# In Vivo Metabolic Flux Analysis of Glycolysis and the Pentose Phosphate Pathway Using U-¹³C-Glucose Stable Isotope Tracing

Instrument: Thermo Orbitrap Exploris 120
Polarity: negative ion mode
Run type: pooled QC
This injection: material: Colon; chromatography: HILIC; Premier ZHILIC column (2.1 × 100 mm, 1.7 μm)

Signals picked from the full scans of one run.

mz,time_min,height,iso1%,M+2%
84.991,3.48,3.9e5,-,-
72.098,3.48,3.8e5,-,-
426.877,3.48,3.7e5,-,-
338.929,3.48,3.7e5,-,-
1042.780,3.48,3.0e5,-,-
119.024,3.48,3.0e5,-,-
93.648,3.48,2.7e5,-,-
436.906,3.48,2.5e5,-,-
524.854,3.48,2.2e5,-,-
820.783,3.48,2.1e5,-,-
984.739,3.48,1.8e5,-,-
918.759,3.48,1.7e5,-,-
71.987,3.48,1.6e5,-,-
104.535,3.48,1.6e5,-,-
157.990,3.48,1.6e5,-,-
93.870,3.48,1.4e5,-,-
201.071,3.49,1.2e6,-,-
1038.783,3.49,1.1e6,45,101
588.834,3.49,6.9e5,-,-
980.742,3.49,5.0e5,36,84
203.074,3.49,3.7e5,-,-
310.934,3.49,3.2e5,-,-
82.984,3.49,2.3e5,-,-
730.837,3.49,1.7e5,-,-
335.929,3.49,1.6e5,-,-
828.812,3.49,1.5e5,-,-
649.848,3.49,1.5e5,-,-
748.850,3.49,1.3e6,21,17
686.811,3.49,9.7e5,-,-
142.975,3.49,4.1e5,-,-
139.976,3.49,2.1e5,-,-
886.762,3.49,1.6e5,-,-
606.863,3.49,1.4e5,-,-
690.808,3.49,1.3e5,-,-
630.902,3.50,6.5e5,-,-
688.809,3.50,5.9e5,-,-
408.911,3.50,3.9e5,-,-
632.861,3.50,2.4e5,-,-
730.877,3.50,2.1e5,-,-
788.786,3.50,2.1e5,-,-
604.865,3.51,3.1e5,-,-
510.183,3.51,1.7e5,-,-
828.855,3.51,1.6e5,-,-
882.765,3.52,6.8e5,26,-
112.052,3.52,2.7e5,-,-
728.879,3.53,3.4e5,19,-
434.948,3.53,8.5e5,19,23
786.787,3.53,5.3e5,-,-
336.971,3.54,1.0e6,13,15
238.994,3.54,5.9e5,-,-
223.082,3.56,3.6e5,-,-
119.017,3.56,3.2e5,-,-
163.061,3.56,1.5e5,-,-
866.792,3.56,1.4e5,-,-
419.064,3.57,1.4e6,15,4
418.067,3.57,3.7e5,-,-
195.044,3.57,3.7e5,-,-
115.051,3.57,3.1e5,-,-
205.072,3.57,3.9e5,-,-
129.019,3.57,2.2e5,-,-
253.145,3.57,1.7e5,17,-
840.756,3.57,1.3e5,-,-
303.049,3.57,1.3e5,-,-
221.031,3.58,1.3e6,4,15
235.974,3.58,5.0e5,7,-
208.119,3.58,4.9e5,10,-
119.017,3.58,4.1e5,9,-
85.029,3.58,2.8e5,-,-
293.176,3.58,1.5e5,24,-
768.814,3.59,2.1e5,-,-
298.130,3.59,2.0e5,-,-
151.018,3.59,1.9e5,-,-
242.044,3.60,4.6e5,8,-
270.135,3.60,1.4e5,-,-
134.047,3.61,2.7e5,-,-
159.965,3.61,4.6e5,-,-
105.019,3.61,2.4e5,-,-
160.038,3.61,1.7e5,-,-
161.022,3.61,1.4e5,-,-
201.124,3.62,2.0e5,-,-
670.837,3.63,2.2e5,-,-
572.860,3.63,1.7e5,17,43
392.880,3.63,1.4e5,-,-
102.056,3.64,1.6e5,-,-
128.035,3.64,2.4e5,-,-
116.929,3.66,3.3e5,-,-
162.940,3.66,1.4e5,-,-
85.004,3.67,6.3e5,-,-
242.044,3.68,6.8e5,-,-
173.057,3.68,5.3e5,8,-
87.009,3.68,3.5e5,-,-
75.009,3.68,1.8e5,-,-
196.994,3.69,2.5e5,-,-
232.925,3.69,2.1e5,-,-
172.958,3.70,5.5e5,-,-
71.014,3.70,2.5e5,-,-
166.029,3.71,1.0e6,3,-
129.019,3.71,9.8e5,6,-
103.004,3.71,9.1e5,5,-
154.947,3.71,8.2e5,-,-
101.024,3.71,2.2e5,-,-
170.046,3.71,1.2e5,-,-
350.109,3.72,1.3e6,14,3
142.999,3.72,1.0e6,7,-
173.009,3.72,7.1e5,7,-
87.009,3.72,5.8e5,-,-
112.986,3.72,2.4e5,-,-
283.068,3.72,1.5e5,-,-
189.040,3.72,1.4e5,-,-
146.082,3.72,8.8e5,6,-
163.025,3.72,4.5e5,6,9
220.119,3.72,2.5e5,-,-
128.035,3.72,2.4e5,-,-
183.027,3.72,1.5e5,-,-
394.955,3.72,1.4e5,-,-
199.001,3.73,2.0e5,-,-
178.984,3.73,1.5e5,-,-
112.988,3.73,1.3e5,-,-
145.027,3.74,2.6e5,-,-
160.038,3.74,2.1e5,-,-
161.022,3.74,1.8e5,-,-
135.042,3.74,1.5e5,-,-
133.027,3.74,1.4e5,-,-
119.024,3.74,1.2e5,-,-
300.039,3.75,7.6e5,8,6
130.051,3.76,1.3e6,6,-
145.014,3.76,5.5e5,-,-
212.054,3.76,1.9e5,-,-
228.028,3.76,1.7e5,-,-
116.973,3.76,1.5e5,-,-
116.929,3.77,7.5e5,-,-
226.996,3.77,3.3e5,-,-
146.966,3.77,1.6e5,-,-
215.028,3.77,1.5e5,-,-
173.093,3.78,9.5e5,8,-
194.906,3.78,4.1e5,-,-
166.013,3.78,3.5e5,-,-
79.957,3.78,2.6e5,-,-
228.993,3.78,1.3e5,-,-
208.985,3.79,5.9e5,-,-
224.959,3.79,3.5e5,-,-
221.984,3.79,3.0e5,-,-
206.010,3.79,2.7e5,-,-
243.018,3.79,2.2e5,-,-
264.034,3.79,1.5e5,-,-
80.002,3.79,1.4e5,-,-
121.016,3.79,1.3e5,-,-
288.975,3.79,4.5e5,-,-
449.948,3.79,3.3e5,-,-
574.963,3.80,7.9e5,-,-
168.018,3.80,6.3e5,-,-
433.974,3.80,3.7e5,-,-
273.000,3.80,2.1e5,-,-
641.090,3.80,1.3e5,-,-
248.936,3.81,1.3e6,8,-
537.007,3.81,1.1e6,14,22
787.037,3.81,7.0e5,-,-
411.993,3.81,6.1e5,-,-
126.011,3.81,4.9e5,-,-
662.022,3.81,4.3e5,-,-
912.051,3.81,3.9e5,-,-
143.035,3.81,3.2e5,-,-
771.062,3.81,2.7e5,-,-
789.033,3.81,2.3e5,-,-
119.035,3.81,1.8e5,-,-
135.895,3.81,1.8e5,-,-
264.952,3.81,1.7e5,-,-
243.932,3.81,1.7e5,-,-
180.059,3.82,1.0e6,-,-
133.014,3.82,7.5e5,-,-
226.929,3.82,4.8e5,-,-
158.939,3.82,3.7e5,-,-
261.978,3.82,3.2e5,-,-
149.046,3.82,2.7e5,-,-
99.926,3.82,1.8e5,-,-
136.892,3.82,5.7e5,-,-
1005.163,3.82,3.9e5,-,-
245.012,3.82,2.7e5,-,-
268.094,3.82,1.9e5,-,-
645.109,3.82,1.4e5,-,-
999.109,3.83,6.5e5,-,-
205.922,3.83,5.3e5,-,-
108.032,3.83,2.1e5,-,-
125.004,3.84,1.2e6,-,-
755.136,3.84,1.0e6,28,24
880.150,3.84,7.8e5,35,39
106.981,3.84,6.4e5,-,-
380.091,3.84,6.2e5,-,-
80.965,3.84,5.8e5,-,-
81.953,3.84,4.4e5,-,-
161.022,3.84,3.9e5,-,-
223.933,3.84,3.8e5,-,-
117.020,3.84,3.0e5,-,-
226.039,3.84,2.1e5,-,-
511.161,3.84,2.0e5,-,-
112.015,3.84,2.0e5,-,-
216.082,3.84,1.6e5,-,-
250.976,3.84,1.3e5,-,-
160.038,3.84,5.7e5,-,-
118.016,3.84,4.7e5,-,-
